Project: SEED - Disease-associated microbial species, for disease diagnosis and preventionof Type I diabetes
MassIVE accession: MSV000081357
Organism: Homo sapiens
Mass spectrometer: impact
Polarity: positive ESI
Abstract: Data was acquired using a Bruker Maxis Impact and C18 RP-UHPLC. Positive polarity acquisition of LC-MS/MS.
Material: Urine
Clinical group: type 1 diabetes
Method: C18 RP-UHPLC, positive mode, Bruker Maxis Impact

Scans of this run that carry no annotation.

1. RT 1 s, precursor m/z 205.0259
msms = {
    84.9596: 100,
    98.9862: 65,
    102.9693: 16,
    116.9982: 31,
    120.9805: 7,
    135.0083: 25,
    138.9889: 3,
    144.9930: 21,
    153.0208: 15,
    156.9763: 5,
    163.0049: 25,
    174.9871: 12,
    181.0133: 13,
    184.9678: 4
}

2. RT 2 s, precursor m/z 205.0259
msms = {
    56.9664: 3,
    84.9598: 100,
    98.9868: 64,
    102.9706: 26,
    116.9976: 35,
    120.9811: 11,
    135.0085: 22,
    144.9926: 26,
    153.0176: 3,
    156.9748: 3,
    163.0029: 21,
    174.9853: 17,
    181.0156: 9,
    184.9748: 4
}

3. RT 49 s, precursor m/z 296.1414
msms = {
    85.0270: 17,
    100.0751: 17,
    107.0479: 9,
    114.0667: 7,
    126.0564: 4,
    137.0626: 5,
    150.0783: 100,
    151.0818: 10,
    167.0021: 5,
    179.0719: 5,
    179.1194: 5,
    215.0227: 6,
    226.0405: 6,
    244.0519: 5
}

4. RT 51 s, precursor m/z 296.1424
msms = {
    85.0288: 21,
    100.0752: 18,
    107.0484: 18,
    114.0649: 12,
    137.0616: 8,
    144.1025: 4,
    150.0784: 100,
    151.0805: 12,
    179.0685: 6,
    179.1187: 5,
    215.0239: 7,
    226.0398: 6,
    237.0772: 4,
    244.0511: 6
}

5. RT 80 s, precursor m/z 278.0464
msms = {
    105.0345: 10,
    120.0804: 22,
    162.0231: 11,
    174.0241: 20,
    180.0316: 12,
    183.0339: 10,
    192.0348: 82,
    201.0415: 10,
    210.0451: 100,
    228.0555: 81,
    229.0578: 8,
    236.0250: 12,
    254.0340: 33,
    272.0455: 10
}

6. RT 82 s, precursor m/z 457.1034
msms = {
    174.0240: 10,
    192.0333: 33,
    210.0451: 46,
    218.0137: 21,
    228.0548: 41,
    229.0583: 14,
    236.0237: 45,
    254.0368: 100,
    272.0441: 32,
    296.0550: 9,
    327.1021: 12,
    345.1147: 11,
    397.0725: 12,
    415.0847: 21
}

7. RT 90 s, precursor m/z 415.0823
msms = {
    120.0641: 10,
    130.0484: 8,
    136.0618: 100,
    162.0416: 68,
    210.0458: 10,
    224.0285: 8,
    228.0560: 12,
    236.0235: 8,
    237.0762: 22,
    239.0891: 8,
    254.0341: 17,
    272.0500: 10,
    281.0994: 35,
    330.0942: 10
}

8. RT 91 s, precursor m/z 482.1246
msms = {
    144.0820: 9,
    206.0508: 9,
    218.0483: 8,
    224.0609: 7,
    236.0610: 12,
    259.0767: 59,
    260.0687: 10,
    276.0175: 18,
    277.0870: 100,
    278.0889: 16,
    287.1023: 12,
    295.0967: 9,
    312.0721: 10,
    321.0755: 7
}

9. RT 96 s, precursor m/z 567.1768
msms = {
    245.0945: 10,
    259.0762: 45,
    260.0778: 8,
    277.0869: 100,
    278.0894: 13,
    287.0990: 12,
    295.1001: 6,
    303.0715: 18,
    312.0717: 13,
    321.0767: 6,
    344.1294: 15,
    479.1942: 7,
    523.1866: 6,
    567.1750: 12
}

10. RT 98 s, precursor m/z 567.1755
msms = {
    245.0929: 9,
    259.0770: 40,
    260.0803: 8,
    277.0869: 100,
    278.0896: 16,
    287.1003: 10,
    295.0977: 5,
    303.0702: 18,
    312.0738: 10,
    344.1306: 15,
    479.1940: 7,
    504.1046: 7,
    523.1898: 5,
    567.1759: 10
}

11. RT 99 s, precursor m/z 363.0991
msms = {
    97.9915: 26,
    105.0329: 17,
    116.0013: 17,
    134.0125: 12,
    160.0288: 24,
    206.0499: 27,
    210.0462: 15,
    218.0491: 28,
    236.0604: 40,
    259.0765: 73,
    260.0613: 24,
    277.0869: 100,
    278.0731: 18,
    278.0897: 19
}

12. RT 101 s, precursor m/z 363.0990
msms = {
    97.9912: 25,
    116.0024: 22,
    134.0121: 11,
    142.0186: 12,
    160.0292: 14,
    206.0491: 21,
    210.0448: 20,
    218.0488: 19,
    224.0636: 17,
    236.0611: 35,
    259.0774: 68,
    260.0663: 14,
    277.0877: 100,
    278.0723: 17
}

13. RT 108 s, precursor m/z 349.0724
msms = {
    97.9915: 59,
    116.0020: 45,
    134.0141: 28,
    206.0491: 32,
    218.0497: 48,
    224.0610: 23,
    236.0612: 88,
    259.0767: 76,
    260.0596: 39,
    277.0864: 100,
    278.0735: 25,
    279.1183: 24,
    287.1024: 52,
    293.0807: 15
}

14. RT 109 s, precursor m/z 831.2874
msms = {
    259.0768: 14,
    277.0872: 39,
    278.0901: 6,
    309.0830: 9,
    344.1283: 18,
    435.1208: 15,
    462.1721: 5,
    479.1968: 16,
    480.1998: 7,
    523.1859: 16,
    524.1892: 6,
    567.1768: 100,
    568.1786: 27,
    569.1801: 5
}

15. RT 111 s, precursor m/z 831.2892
msms = {
    259.0766: 13,
    277.0865: 35,
    278.0889: 5,
    309.0831: 7,
    344.1290: 20,
    435.1211: 13,
    462.1730: 5,
    479.1971: 16,
    480.2011: 5,
    523.1877: 15,
    524.1892: 5,
    567.1767: 100,
    568.1801: 30,
    569.1837: 6
}

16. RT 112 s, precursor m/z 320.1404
msms = {
    91.0563: 4,
    116.0039: 4,
    160.0306: 6,
    188.0714: 4,
    191.0383: 3,
    199.0314: 6,
    217.0413: 10,
    235.0473: 10,
    236.0629: 6,
    259.0783: 8,
    261.1322: 100,
    262.1345: 8,
    277.0905: 8,
    320.1419: 47
}

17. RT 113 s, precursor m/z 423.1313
msms = {
    97.9907: 5,
    116.0019: 6,
    142.0177: 4,
    206.0500: 9,
    218.0514: 4,
    224.0625: 5,
    236.0603: 8,
    259.0774: 51,
    260.0777: 10,
    277.0880: 100,
    278.0898: 20,
    295.0986: 6,
    321.0854: 4,
    339.0897: 5
}

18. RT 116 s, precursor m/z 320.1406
msms = {
    97.9890: 4,
    160.0291: 5,
    199.0291: 4,
    200.0376: 5,
    206.0467: 4,
    217.0411: 9,
    235.0504: 8,
    236.0574: 4,
    259.0767: 4,
    260.0799: 3,
    261.1323: 100,
    262.1352: 17,
    277.0881: 4,
    320.1399: 56
}

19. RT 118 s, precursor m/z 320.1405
msms = {
    97.9908: 3,
    137.1337: 3,
    146.0593: 4,
    181.0181: 4,
    188.0705: 3,
    206.0469: 3,
    217.0416: 6,
    235.0500: 4,
    236.0582: 2,
    261.0966: 4,
    261.1314: 100,
    262.1361: 14,
    277.0870: 6,
    320.1414: 58
}

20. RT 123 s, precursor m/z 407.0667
msms = {
    98.9866: 25,
    163.0084: 31,
    181.0185: 43,
    199.0296: 78,
    217.0397: 55,
    226.9702: 25,
    241.0492: 57,
    244.9791: 50,
    262.9912: 100,
    277.0877: 19,
    281.0016: 79,
    287.0002: 25,
    305.0129: 87,
    323.0226: 84
}

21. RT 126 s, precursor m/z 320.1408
msms = {
    261.1327: 100,
    262.1354: 16,
    320.1404: 52
}

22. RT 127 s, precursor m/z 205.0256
msms = {
    84.9591: 100,
    85.9618: 8,
    98.9870: 49,
    102.9702: 17,
    116.9985: 30,
    130.0655: 7,
    135.0088: 28,
    144.1429: 7,
    144.9926: 23,
    145.0330: 15,
    163.0021: 21,
    174.9841: 11,
    181.0135: 12,
    184.9691: 9
}

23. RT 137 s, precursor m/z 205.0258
msms = {
    73.0119: 7,
    84.9601: 100,
    98.9868: 49,
    102.9714: 26,
    116.9977: 44,
    120.9814: 10,
    130.0666: 9,
    135.0087: 37,
    144.9928: 32,
    145.0262: 6,
    146.0601: 5,
    163.0035: 24,
    174.9898: 7,
    184.9707: 6
}

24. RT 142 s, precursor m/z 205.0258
msms = {
    84.9597: 100,
    98.9622: 5,
    98.9867: 50,
    102.9697: 14,
    116.9977: 29,
    120.9798: 8,
    135.0076: 22,
    138.9931: 7,
    144.9935: 20,
    153.0191: 5,
    156.9740: 8,
    163.0033: 26,
    174.9858: 5,
    181.0146: 9
}

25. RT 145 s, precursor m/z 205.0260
msms = {
    81.0688: 6,
    84.9600: 100,
    98.9870: 55,
    102.9696: 19,
    116.9988: 24,
    120.9828: 9,
    130.0670: 9,
    135.0070: 20,
    138.9935: 5,
    144.9932: 27,
    153.0224: 9,
    163.0045: 25,
    174.9881: 10,
    181.0133: 10
}

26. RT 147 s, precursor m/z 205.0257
msms = {
    84.9595: 100,
    98.9862: 59,
    102.9701: 15,
    116.9970: 23,
    120.9794: 4,
    130.0664: 8,
    135.0088: 25,
    144.9942: 16,
    153.0206: 5,
    163.0040: 20,
    174.9852: 7,
    181.0139: 11,
    184.9715: 5
}

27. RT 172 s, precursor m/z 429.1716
msms = {
    195.0615: 1,
    225.1111: 17,
    226.1146: 2,
    239.0875: 1,
    243.1140: 1,
    245.0992: 1,
    250.1158: 1,
    255.0661: 24,
    256.0691: 3,
    265.1023: 1,
    327.1385: 1,
    361.1832: 1,
    389.1783: 1,
    429.1715: 100
}

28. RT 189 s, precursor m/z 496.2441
msms = {
    193.1238: 5,
    203.0727: 48,
    257.0813: 5,
    269.0371: 5,
    277.0406: 11,
    277.1349: 5,
    295.0503: 19,
    296.0478: 7,
    320.1520: 6,
    353.0980: 5,
    371.0988: 5,
    437.2375: 90,
    438.2354: 13,
    496.2442: 100
}

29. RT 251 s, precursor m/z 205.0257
msms = {
    84.9597: 100,
    98.9861: 42,
    102.9709: 23,
    105.0698: 5,
    116.9975: 29,
    120.9811: 5,
    123.0428: 5,
    135.0086: 17,
    144.9932: 36,
    153.0211: 12,
    163.0054: 27,
    181.0151: 15
}

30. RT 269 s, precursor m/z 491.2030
msms = {
    98.9781: 28,
    159.0030: 26,
    172.9867: 28,
    189.0085: 26,
    190.9958: 57,
    205.0133: 70,
    209.0078: 95,
    233.0089: 100,
    251.0193: 51,
    319.2303: 32,
    329.1281: 71,
    389.1513: 70,
    407.1561: 32,
    431.1714: 31
}

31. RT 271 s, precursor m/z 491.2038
msms = {
    98.9777: 31,
    162.9926: 29,
    172.9868: 34,
    186.9995: 30,
    190.9952: 68,
    205.0108: 59,
    209.0089: 92,
    223.0243: 39,
    233.0084: 100,
    251.0197: 51,
    303.1478: 28,
    329.1261: 76,
    389.1496: 99,
    431.1729: 30
}

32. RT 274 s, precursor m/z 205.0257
msms = {
    84.9597: 100,
    98.9869: 49,
    102.9702: 21,
    116.9968: 35,
    120.9801: 6,
    135.0071: 16,
    144.9926: 31,
    153.0163: 5,
    163.0037: 20,
    174.9881: 8,
    181.0150: 11
}

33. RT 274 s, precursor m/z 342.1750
msms = {
    85.0280: 53,
    105.0333: 5,
    109.1026: 5,
    129.0011: 8,
    144.1018: 12,
    181.0694: 100,
    182.0720: 12,
    199.0799: 82,
    200.0844: 10,
    201.0778: 6,
    203.1728: 4,
    283.1029: 43,
    284.1030: 5,
    342.1759: 18
}

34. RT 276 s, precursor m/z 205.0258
msms = {
    84.9601: 100,
    97.0289: 5,
    98.9877: 61,
    102.9694: 19,
    116.9975: 43,
    120.9819: 9,
    135.0083: 18,
    138.0566: 7,
    144.9931: 27,
    153.0192: 10,
    163.0026: 27,
    181.0130: 12
}

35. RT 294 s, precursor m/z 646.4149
msms = {
    253.1951: 7,
    255.2144: 6,
    325.2544: 7,
    363.3052: 12,
    381.3173: 100,
    382.3208: 34,
    399.3277: 65,
    400.3312: 18,
    414.3026: 7,
    417.3368: 22,
    418.3424: 11,
    472.3064: 6,
    475.3385: 10,
    644.0128: 12
}

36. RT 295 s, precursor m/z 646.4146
msms = {
    271.2080: 6,
    325.2557: 14,
    326.2557: 7,
    363.3088: 18,
    381.3159: 100,
    382.3203: 28,
    399.3276: 55,
    400.3312: 19,
    417.3381: 20,
    475.3415: 12,
    557.3505: 8,
    575.3593: 9,
    593.3676: 6,
    644.0103: 15
}

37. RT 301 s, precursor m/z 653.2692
msms = {
    187.0037: 12,
    205.0153: 25,
    214.9982: 10,
    223.0257: 9,
    233.0090: 45,
    251.0208: 22,
    275.0208: 21,
    293.0305: 26,
    435.2175: 23,
    453.2286: 100,
    454.2310: 25,
    477.2401: 17,
    491.1957: 10,
    495.2512: 18
}

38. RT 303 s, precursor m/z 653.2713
msms = {
    187.0033: 10,
    205.0140: 23,
    215.0000: 8,
    233.0094: 38,
    251.0192: 23,
    275.0199: 24,
    293.0300: 27,
    435.2172: 22,
    453.2278: 100,
    454.2306: 25,
    477.2395: 14,
    491.1961: 11,
    495.2497: 21,
    593.2389: 9
}

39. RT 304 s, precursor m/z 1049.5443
msms = {
    61.0386: 9,
    237.0730: 72,
    255.2107: 17,
    273.2223: 57,
    274.2276: 12,
    301.2181: 32,
    319.2277: 100,
    320.2316: 22,
    361.2498: 12,
    379.2609: 74,
    380.2639: 15,
    555.2902: 68,
    556.2938: 22,
    873.4039: 11
}

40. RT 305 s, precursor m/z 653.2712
msms = {
    205.0143: 32,
    223.0206: 13,
    233.0099: 42,
    251.0208: 16,
    275.0212: 15,
    293.0289: 28,
    337.1079: 17,
    435.2146: 26,
    453.2288: 100,
    454.2321: 21,
    477.2460: 16,
    491.1983: 20,
    495.2493: 17,
    551.2227: 8
}

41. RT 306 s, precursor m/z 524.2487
msms = {
    215.1074: 15,
    225.1285: 7,
    243.1403: 10,
    250.9404: 4,
    267.1754: 32,
    268.1790: 6,
    285.1866: 100,
    286.1905: 24,
    287.1944: 5,
    303.1988: 11,
    331.1918: 55,
    332.1931: 18,
    380.8979: 3,
    461.2160: 10
}

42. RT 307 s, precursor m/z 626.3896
msms = {
    97.0652: 5,
    141.0183: 8,
    177.1263: 6,
    379.3032: 14,
    397.3132: 38,
    398.3161: 15,
    415.3217: 100,
    416.3242: 30,
    433.3314: 32,
    434.3423: 7,
    455.3100: 4,
    541.0086: 5,
    623.0319: 59,
    624.0331: 12
}

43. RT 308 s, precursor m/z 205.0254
msms = {
    84.9357: 3,
    84.9592: 100,
    98.9865: 71,
    102.9700: 29,
    116.9977: 41,
    120.9822: 6,
    135.0087: 25,
    144.9931: 21,
    153.0186: 13,
    163.0037: 19,
    181.0150: 9
}

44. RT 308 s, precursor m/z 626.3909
msms = {
    97.0659: 5,
    141.0197: 10,
    379.3014: 15,
    380.3022: 6,
    397.3123: 40,
    398.3137: 12,
    415.3219: 100,
    416.3264: 31,
    433.3321: 21,
    434.3347: 8,
    455.3133: 8,
    541.0064: 6,
    623.0319: 43,
    624.0331: 13
}

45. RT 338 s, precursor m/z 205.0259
msms = {
    81.9585: 5,
    84.9595: 100,
    98.9866: 52,
    102.9698: 25,
    116.9978: 39,
    135.0078: 25,
    144.9931: 38,
    153.0190: 9,
    163.0032: 25,
    181.0123: 8
}

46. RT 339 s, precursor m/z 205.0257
msms = {
    84.9596: 100,
    98.9868: 43,
    102.9698: 21,
    116.9974: 30,
    120.9810: 5,
    135.0098: 18,
    144.9927: 20,
    153.0192: 11,
    163.0029: 21,
    181.0145: 16
}

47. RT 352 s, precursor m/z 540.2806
msms = {
    141.0183: 4,
    205.1242: 36,
    206.1270: 9,
    219.1400: 40,
    220.1436: 4,
    231.1409: 12,
    245.1589: 3,
    259.1740: 7,
    269.1905: 4,
    299.1994: 3,
    300.9187: 5,
    301.2167: 100,
    302.2207: 25,
    369.2010: 4
}

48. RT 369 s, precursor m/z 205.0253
msms = {
    56.9659: 4,
    84.9593: 100,
    98.9870: 45,
    101.9867: 4,
    102.9707: 20,
    116.9964: 24,
    120.9815: 7,
    135.0087: 21,
    144.9942: 18,
    153.0213: 8,
    163.0041: 24,
    181.0157: 11
}

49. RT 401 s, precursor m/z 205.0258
msms = {
    84.9598: 100,
    98.9866: 49,
    102.9701: 23,
    116.9971: 33,
    120.9811: 5,
    135.0076: 17,
    138.9955: 4,
    144.9918: 13,
    163.0043: 20,
    181.0169: 6
}

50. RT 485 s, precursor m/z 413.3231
msms = {
    240.9193: 6,
    410.4729: 12,
    411.4775: 9,
    413.3239: 100
}

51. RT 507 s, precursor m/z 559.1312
msms = {
    149.0190: 6,
    240.9218: 11,
    288.9234: 7,
    308.9043: 6,
    322.8725: 7,
    559.1346: 100
}

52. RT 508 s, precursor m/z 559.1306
msms = {
    158.9640: 7,
    226.9502: 5,
    240.9212: 6,
    262.9020: 4,
    284.9897: 4,
    380.8260: 4,
    559.1310: 100
}

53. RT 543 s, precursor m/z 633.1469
msms = {
    90.9778: 8,
    158.9678: 10,
    226.9512: 21,
    337.1063: 100,
    338.1082: 22,
    380.8216: 5,
    633.1505: 77
}

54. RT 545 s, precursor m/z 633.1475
msms = {
    158.9649: 5,
    226.9520: 14,
    334.3092: 3,
    337.1055: 100,
    338.0760: 3,
    338.1095: 15,
    633.1461: 13
}

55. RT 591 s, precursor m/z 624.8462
msms = {
    90.9785: 4,
    149.0205: 6,
    158.9662: 8,
    216.9242: 8,
    218.9238: 3,
    226.9535: 15,
    284.9918: 3,
    455.9855: 3,
    477.9897: 3,
    540.0062: 13,
    558.0115: 2,
    621.4097: 4,
    622.0298: 100,
    623.0316: 12
}

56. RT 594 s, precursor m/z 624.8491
msms = {
    90.9765: 6,
    149.0169: 5,
    158.9637: 8,
    216.9234: 12,
    226.9530: 23,
    285.0033: 4,
    478.0037: 3,
    540.0039: 10,
    541.0071: 3,
    558.0159: 7,
    621.4262: 3,
    622.0292: 100,
    622.4195: 3,
    623.0359: 16
}

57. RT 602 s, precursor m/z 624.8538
msms = {
    90.9774: 6,
    149.0199: 9,
    158.9661: 10,
    216.9218: 13,
    226.9534: 22,
    284.9911: 6,
    352.8971: 3,
    477.9958: 4,
    540.0067: 8,
    558.0179: 6,
    621.4170: 6,
    621.9414: 5,
    622.0297: 100,
    623.0348: 14
}

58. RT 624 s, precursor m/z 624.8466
msms = {
    82.9455: 5,
    90.9773: 20,
    149.0186: 10,
    158.9634: 21,
    163.0355: 5,
    216.9235: 34,
    218.9204: 9,
    226.9532: 52,
    284.9913: 10,
    352.8984: 7,
    540.0054: 9,
    621.4236: 5,
    622.0287: 100,
    623.0323: 18
}

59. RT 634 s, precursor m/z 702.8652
msms = {
    90.9754: 6,
    135.0054: 3,
    158.9646: 25,
    163.0333: 4,
    216.9214: 7,
    226.9527: 100,
    227.9584: 6,
    265.9634: 3,
    274.9655: 3,
    294.9385: 4,
    362.9293: 12,
    430.9131: 4,
    644.0133: 20
}

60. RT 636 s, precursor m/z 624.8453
msms = {
    90.9760: 16,
    149.0196: 13,
    158.9642: 31,
    216.9236: 47,
    218.9214: 17,
    226.9535: 67,
    284.9928: 12,
    294.9387: 6,
    352.9000: 12,
    540.0082: 10,
    558.0211: 7,
    621.4077: 10,
    622.0286: 100,
    623.0290: 25
}
